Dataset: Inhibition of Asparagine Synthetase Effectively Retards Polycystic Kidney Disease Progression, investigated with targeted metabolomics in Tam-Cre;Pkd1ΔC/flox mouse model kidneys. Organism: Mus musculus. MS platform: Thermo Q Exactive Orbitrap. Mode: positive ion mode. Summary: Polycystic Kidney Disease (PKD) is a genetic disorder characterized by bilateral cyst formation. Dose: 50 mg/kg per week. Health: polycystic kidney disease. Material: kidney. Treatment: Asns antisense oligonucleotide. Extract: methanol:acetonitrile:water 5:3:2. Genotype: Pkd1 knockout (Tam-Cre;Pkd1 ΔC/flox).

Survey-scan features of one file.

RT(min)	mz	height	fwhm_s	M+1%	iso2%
0.02	68.993	2.6e5	1	-	-
0.02	97.515	1.1e6	6	-	-
0.02	99.014	1.1e6	8	-	-
0.02	77.999	6.9e5	8	-	-
0.02	131.974	6.8e5	2	4	-
0.02	112.528	5.5e5	11	-	-
0.02	98.014	5.2e5	9	-	-
0.02	88.509	4.7e5	9	-	-
0.02	109.023	2.5e5	7	-	-
0.02	287.889	2.0e5	6	-	-
0.02	139.963	2.0e5	9	-	-
0.02	112.967	8.1e4	8	-	-
0.02	305.899	7.8e4	6	-	-
0.02	201.991	7.8e4	7	-	-
0.02	86.006	5.9e4	2	-	-
0.03	138.480	1.3e5	2	-	-
0.03	140.962	1.1e5	8	-	-
0.03	200.996	6.0e4	9	-	-
0.03	101.012	5.7e4	1	-	-
0.03	89.008	2.3e5	8	-	-
0.03	109.522	9.0e4	9	-	-
0.05	112.520	7.3e4	1	-	-
0.05	121.065	3.8e5	5	-	-
0.05	167.999	1.7e5	9	-	-
0.05	181.988	9.4e4	8	-	-
0.06	68.993	3.1e5	5	-	-
0.06	131.974	6.5e5	3	-	-
0.06	180.990	2.0e5	10	-	-
0.07	159.969	1.3e6	7	3	-
0.07	87.004	8.5e5	8	-	-
0.07	126.972	2.4e5	9	-	-
0.07	119.029	6.7e4	5	-	-
0.07	318.887	5.3e4	7	-	-
0.07	154.990	1.2e6	5	6	-
0.07	118.528	6.4e5	11	-	-
0.08	105.520	1.7e5	10	-	-
0.08	101.012	7.4e4	4	-	-
0.09	131.974	5.6e5	9	-	-
0.09	282.910	1.2e5	33	-	-
0.09	112.520	7.2e4	6	-	-
0.10	116.524	1.0e5	7	-	-
0.10	101.012	6.0e4	1	-	-
0.11	111.020	1.4e6	2	-	-
0.11	143.959	8.6e4	30	-	-
0.12	154.990	9.9e5	14	-	-
0.12	101.012	6.1e4	3	-	-
0.15	111.020	1.5e6	6	-	-
0.15	159.969	7.9e5	3	-	-
0.16	101.012	5.4e4	2	-	-
0.18	101.012	5.6e4	1	-	-
0.19	112.520	6.3e4	2	-	-
0.20	159.969	6.6e5	23	-	-
0.22	121.065	3.9e5	29	-	-
0.22	101.012	5.7e4	4	-	-
0.24	112.520	6.6e4	8	-	-
0.25	111.020	1.4e6	23	-	-
0.25	449.294	7.8e4	24	-	-
0.30	99.014	4.0e5	2	-	-
0.31	182.985	1.3e6	8	-	-
0.31	101.012	6.1e4	8	-	-
0.31	74.096	8.4e5	29	-	-
0.33	99.014	4.2e5	2	-	-
0.38	99.014	4.4e5	5	-	-
0.38	107.020	5.7e4	15	-	-
0.44	110.020	1.5e6	3	-	-
0.44	182.985	1.3e6	11	-	-
0.48	99.014	4.5e5	7	-	-
0.48	204.967	1.0e5	23	-	-
0.49	110.020	1.4e6	3	-	-
0.49	112.520	5.4e4	6	-	-
0.50	158.964	5.9e4	1	-	-
0.53	236.939	1.4e5	22	-	-
0.53	128.951	6.0e4	16	-	-
0.54	186.956	9.3e5	11	-	-
0.54	171.993	4.0e5	23	4	-
0.54	199.988	3.2e5	22	-	-
0.54	148.977	2.6e5	24	-	-
0.54	114.972	1.8e5	23	-	-
0.54	275.889	9.5e4	21	-	-
0.54	159.962	6.7e4	16	-	-
0.55	303.884	1.7e5	20	-	-
0.55	149.956	1.4e5	23	-	-
0.55	176.972	5.6e5	24	-	-
0.55	156.966	1.6e5	25	-	-
0.55	159.965	8.9e4	25	-	-
0.55	254.949	6.7e4	22	-	-
0.55	184.961	6.0e4	18	-	-
0.55	266.884	5.3e4	9	-	-
0.57	168.444	6.6e4	2	-	-
0.57	207.111	5.9e4	2	-	-
0.57	126.103	1.4e6	1	-	-
0.57	153.033	4.5e5	1	-	-
0.57	100.513	6.4e4	3	-	-
0.58	195.025	6.0e4	2	-	-
0.58	95.044	1.2e6	2	-	-
0.58	74.531	8.9e5	2	-	-
0.58	149.597	8.1e5	2	-	-
0.58	130.967	2.4e5	24	-	-
0.58	408.689	2.2e5	2	46	-
0.58	126.595	1.8e5	2	-	-
0.58	250.960	1.8e5	2	-	-
0.58	65.073	1.1e5	2	-	-
0.58	150.099	1.1e5	2	-	-
0.58	228.614	8.4e4	2	-	-
0.58	292.376	8.3e4	11	-	-
0.59	123.040	1.4e6	2	5	15
0.59	139.098	1.8e5	2	-	-
0.59	129.139	1.6e5	2	-	-
0.59	233.618	9.7e4	2	-	-
0.59	227.945	9.1e4	2	-	-
0.59	95.546	8.8e4	2	-	-
0.59	258.619	6.4e4	2	-	-
0.59	102.553	1.4e6	2	-	-
0.59	96.553	1.4e6	2	-	-
0.59	215.103	1.3e6	2	16	-
0.59	94.546	1.3e6	2	-	-
0.59	314.104	1.0e6	1	23	-
0.59	141.959	1.0e6	1	-	-
0.59	152.036	9.5e5	2	8	-
0.59	74.032	9.0e5	2	-	-
0.59	81.521	8.2e5	1	-	-
0.59	94.547	7.9e5	2	-	-
0.59	325.089	6.6e5	1	30	-
0.59	102.034	5.4e5	2	-	-
0.59	100.025	5.4e5	2	-	-
0.59	89.545	4.4e5	2	-	-
0.59	74.033	3.7e5	1	-	-
0.59	129.020	3.6e5	2	-	-
0.59	70.013	3.4e5	2	-	-
0.59	141.051	3.0e5	2	13	-
0.59	158.003	2.8e5	1	-	-
0.59	72.028	2.7e5	2	-	-
0.59	84.038	2.7e5	2	-	-
0.59	163.084	2.7e5	1	-	-
0.59	82.014	2.6e5	2	-	-
0.59	243.604	2.2e5	1	-	-
0.59	91.045	2.1e5	2	-	-
0.59	103.552	2.0e5	2	-	-
0.59	99.531	1.9e5	2	-	-
0.59	124.041	1.9e5	2	-	-
0.59	342.139	1.7e5	1	-	-
0.59	244.947	1.7e5	2	-	-
0.59	255.939	1.7e5	2	-	-
0.59	170.041	1.6e5	2	-	-
0.59	103.053	1.6e5	1	-	-
0.59	143.997	1.4e5	2	-	-
0.59	207.105	1.4e5	1	-	-
0.59	103.055	1.3e5	2	-	-
0.59	97.053	1.3e5	1	-	-
0.59	399.144	1.3e5	2	-	-
0.59	168.051	1.3e5	2	-	-
0.59	395.130	1.2e5	1	-	-
0.59	109.076	1.0e5	2	-	-
0.59	104.542	1.0e5	1	-	-
0.59	91.028	9.8e4	8	-	-
0.59	82.039	8.7e4	2	-	-
0.59	204.585	8.7e4	1	-	-
0.59	103.543	8.6e4	2	-	-
0.59	118.035	8.5e4	2	-	-
0.59	101.025	8.5e4	1	-	-
0.59	286.069	8.0e4	1	-	-
0.59	109.579	8.0e4	2	-	-
0.59	204.134	7.9e4	1	-	-
0.59	429.198	7.6e4	2	-	-
0.59	144.581	7.4e4	1	-	-
0.59	242.623	7.4e4	2	-	-
0.59	204.087	5.8e4	2	-	-
0.59	273.949	5.7e4	2	-	-
0.59	288.155	5.7e4	1	-	-
0.59	138.108	5.6e4	2	-	-
0.59	248.161	5.4e4	1	-	-
0.60	309.166	1.1e6	1	11	-
0.60	212.103	9.7e5	1	10	-
0.60	123.594	7.4e5	2	-	-
0.60	298.097	6.0e5	1	-	-
0.60	242.000	5.8e5	1	20	32
0.60	91.543	5.4e5	2	-	-
0.60	227.114	4.9e5	2	-	-
0.60	125.986	4.8e5	2	-	-
0.60	130.086	4.2e5	2	-	-
0.60	198.087	4.0e5	1	-	-
0.60	133.097	3.6e5	1	-	-
0.60	265.016	3.6e5	2	20	26
0.60	169.046	3.6e5	2	-	-
0.60	84.081	3.1e5	2	-	-
0.60	92.040	2.7e5	2	-	-
0.60	202.629	2.6e5	1	-	-
0.60	146.030	2.6e5	2	-	-
0.60	146.081	2.4e5	1	-	-
0.60	163.108	2.2e5	1	-	-
0.60	325.160	2.1e5	2	-	-
0.60	167.013	2.0e5	2	-	-
0.60	121.570	1.9e5	2	-	-
0.60	71.529	1.7e5	2	-	-
0.60	229.155	1.6e5	2	-	-
0.60	114.562	1.5e5	1	-	-
0.60	174.118	1.5e5	1	-	-
0.60	97.552	1.4e5	2	-	-
0.60	85.045	1.4e5	2	-	-
0.60	89.108	1.3e5	2	-	-
0.60	200.076	1.2e5	1	-	-
0.60	149.953	1.2e5	2	-	-
0.60	97.055	1.0e5	1	-	-
0.60	190.979	8.1e4	1	-	-
0.60	239.967	7.7e4	1	-	-
0.60	115.087	6.5e4	2	-	-
0.60	225.987	6.0e4	1	-	-
0.60	176.013	5.7e4	2	-	-
0.60	88.023	5.7e4	2	-	-
0.60	129.102	5.5e4	1	-	-
0.60	170.092	6.7e5	3	-	-
0.60	241.130	4.3e5	2	14	-
0.60	206.097	3.2e5	1	-	-
0.60	627.201	1.7e5	2	-	-
0.60	203.223	1.4e5	2	-	-
0.60	161.128	1.2e5	2	-	-
0.60	72.081	1.0e5	2	-	-
0.61	204.957	8.4e5	1	-	-
0.61	176.122	1.7e5	3	-	-
0.61	331.148	9.9e4	2	-	-
0.61	245.186	8.9e4	2	-	-
0.61	355.155	1.2e6	2	13	-
0.61	272.944	1.1e6	1	12	12
0.61	288.918	6.1e5	1	-	-
0.61	340.932	4.8e5	1	-	-
0.61	408.919	4.6e5	1	-	-
0.61	424.893	4.0e5	1	-	-
0.61	356.905	3.8e5	1	-	-
0.61	476.907	3.1e5	1	-	-
0.61	298.187	3.0e5	3	-	-
0.61	169.095	2.7e5	2	-	-
0.61	492.881	2.7e5	1	-	-
0.61	544.894	2.2e5	1	-	-
0.61	560.868	2.1e5	1	-	-
0.61	440.868	2.0e5	1	-	-
0.61	576.843	2.0e5	1	-	-
0.61	628.856	1.9e5	1	-	-
0.61	158.165	1.7e5	2	-	-
0.61	372.880	1.6e5	2	-	-
0.61	612.882	1.6e5	1	-	-
0.61	644.830	1.5e5	1	-	-
0.61	304.893	1.5e5	2	-	-
0.61	220.934	1.3e5	1	-	-
0.61	290.916	1.2e5	1	-	-
0.61	249.096	1.1e5	1	-	-
0.61	263.111	1.1e5	1	-	-
0.61	220.931	8.5e4	1	-	-
0.62	178.059	3.0e5	2	-	-
0.62	200.041	2.2e5	2	-	-
0.62	207.051	2.1e5	2	-	-
0.62	508.855	1.5e5	1	-	-
0.62	456.843	1.1e5	2	-	-
0.62	320.868	1.0e5	2	-	-
0.62	336.016	9.4e4	2	-	-
0.62	388.856	8.1e4	1	-	-
0.62	177.061	7.4e4	1	-	-
0.62	425.215	1.5e6	2	22	4
0.62	566.889	1.3e6	2	-	-
0.62	634.876	8.7e5	2	-	-
0.62	870.786	8.6e5	1	16	15
0.62	702.864	6.1e5	2	-	-
0.62	854.812	5.9e5	1	-	-
0.62	938.774	4.4e5	1	-	-
0.62	692.831	3.4e5	2	38	-
0.62	770.851	3.4e5	2	-	-
0.62	726.825	3.3e5	1	33	-
0.62	658.837	3.3e5	1	37	-
0.62	922.800	3.1e5	1	-	-
0.62	836.792	2.9e5	1	-	-
0.62	281.107	2.8e5	2	-	-
0.62	838.839	2.5e5	2	-	-
0.62	794.812	2.4e5	1	-	-
0.62	920.754	2.4e5	1	-	-
0.62	912.767	2.4e5	1	47	-
0.62	246.181	2.3e5	2	-	-
0.62	684.844	2.2e5	1	-	-
0.62	632.830	2.2e5	1	53	-
0.62	216.015	1.8e5	2	-	-
0.62	936.728	1.6e5	1	77	-
0.62	862.799	1.6e5	1	-	-
0.62	962.735	1.6e5	1	72	-
0.62	616.856	1.3e5	1	-	-
0.62	906.826	1.2e5	1	-	-
0.62	275.208	9.4e4	2	-	-
0.62	257.197	9.3e4	1	-	-
0.62	122.071	8.2e4	2	-	-
0.62	140.068	8.1e4	2	-	-
0.62	72.317	7.9e4	1	-	-
0.62	286.952	7.6e4	2	-	-
0.62	287.070	6.8e4	1	-	-
0.62	642.863	6.4e4	1	-	-
0.62	218.186	6.2e4	2	-	-
0.62	718.838	1.5e6	2	12	7
0.62	802.799	1.3e6	2	19	12
0.62	818.773	1.2e6	2	31	21
0.62	834.747	8.9e5	1	32	26
0.62	886.760	8.7e5	2	24	17
0.62	786.825	8.7e5	1	12	10
0.62	708.805	6.6e5	1	41	-
0.62	902.734	6.5e5	1	49	33
0.62	742.799	6.0e5	1	35	-
0.62	674.811	5.5e5	1	51	-
0.62	784.779	5.3e5	1	41	-
0.62	700.818	5.2e5	1	33	-
0.62	716.792	4.9e5	1	73	-
0.62	776.792	4.7e5	1	61	-
0.62	850.721	4.1e5	1	-	-
0.62	792.766	4.0e5	1	68	-
0.62	970.722	3.6e5	1	-	-
0.62	852.766	3.6e5	1	58	-
0.62	768.805	3.5e5	2	48	-
0.62	860.754	3.4e5	1	60	-
0.62	826.760	3.2e5	1	71	-
0.62	640.817	3.0e5	1	44	-
0.62	800.753	3.0e5	1	-	-
0.62	844.780	2.9e5	1	48	-
0.62	760.818	2.8e5	1	-	-
0.62	732.766	2.7e5	1	65	-
0.62	894.748	2.6e5	1	84	-
0.62	156.042	2.5e5	2	-	-
0.62	878.773	2.5e5	1	49	-
0.62	205.155	2.5e5	2	-	-
0.62	176.936	2.4e5	2	-	-
0.62	624.843	2.1e5	1	-	-
0.62	928.742	2.1e5	1	74	-
0.62	133.060	2.0e5	3	-	-
0.62	219.083	1.9e5	2	-	-
0.62	828.806	1.9e5	1	-	-
0.62	365.193	1.9e5	2	-	-
0.62	752.831	1.8e5	1	-	-
0.62	108.949	1.8e5	1	-	-
0.62	946.761	1.6e5	1	-	-
0.62	709.306	1.6e5	1	-	-
0.62	235.057	1.4e5	2	-	-
0.62	675.312	1.4e5	1	-	-
0.62	213.075	1.4e5	2	-	-
0.62	944.716	1.3e5	1	-	-
0.62	381.168	1.2e5	2	-	-
0.62	83.022	1.2e5	1	-	-
0.62	66.538	1.2e5	1	-	-
0.62	606.823	1.2e5	1	-	-
0.62	74.092	1.1e5	1	-	-
0.62	710.850	1.0e5	1	-	-
0.62	266.120	8.2e4	1	-	-
0.62	209.078	7.5e4	2	-	-
0.62	194.033	6.7e4	1	-	-
0.62	193.131	6.6e4	2	-	-
0.62	150.977	6.4e4	1	-	-
0.62	185.115	6.1e4	2	-	-
0.63	342.861	1.5e6	1	-	-
0.63	124.923	1.4e6	1	-	-
0.63	441.188	1.3e6	2	22	-
0.63	698.772	1.2e6	1	18	28
0.63	766.759	1.0e6	1	27	35
0.63	494.810	9.7e5	1	-	-
0.63	630.785	9.6e5	1	-	-
0.63	276.871	8.1e5	1	-	-
0.63	206.886	7.7e5	1	-	-
0.63	562.797	7.6e5	1	-	-
0.63	758.772	6.3e5	1	52	-
0.63	426.822	5.8e5	1	-	-
0.63	84.911	4.9e5	1	-	-
0.63	290.847	4.8e5	1	-	-
0.63	724.779	4.6e5	1	64	-
0.63	714.746	4.5e5	1	-	-
0.63	954.748	4.5e5	1	30	-
0.63	192.910	4.3e5	2	-	-
0.63	810.786	4.1e5	1	50	-
0.63	690.785	3.8e5	1	65	-
0.63	648.804	3.8e5	1	55	-
0.63	646.759	3.6e5	1	-	-
0.63	782.734	3.5e5	1	-	-
0.63	918.709	3.4e5	1	-	-
0.63	344.859	3.2e5	1	-	-
0.63	358.835	3.0e5	1	-	-
0.63	656.791	2.8e5	1	-	-
0.63	868.741	2.7e5	1	58	-
0.63	801.753	2.7e5	1	-	-
0.63	496.807	2.5e5	1	-	-
0.63	632.783	2.5e5	1	-	-
0.63	428.820	2.4e5	1	-	-
0.63	309.125	2.4e5	2	-	-
0.63	564.795	2.3e5	1	-	-
0.63	197.101	2.3e5	2	-	-
0.63	578.771	2.3e5	1	-	-
0.63	86.909	2.1e5	1	-	-
0.63	151.626	1.9e5	1	-	-
0.63	808.740	1.9e5	1	-	-
0.63	510.783	1.9e5	1	-	-
0.63	751.287	1.7e5	1	-	-
0.63	876.727	1.6e5	1	-	-
0.63	743.300	1.5e5	1	147	-
0.63	208.884	1.4e5	1	-	-
0.63	292.845	1.4e5	1	-	-
0.63	785.281	1.3e5	1	-	-
0.63	775.746	1.3e5	1	-	-
0.63	357.250	1.2e5	1	-	-
0.63	135.003	1.1e5	2	-	-
0.63	179.128	8.7e4	2	-	-
0.63	195.063	6.0e4	2	-	-
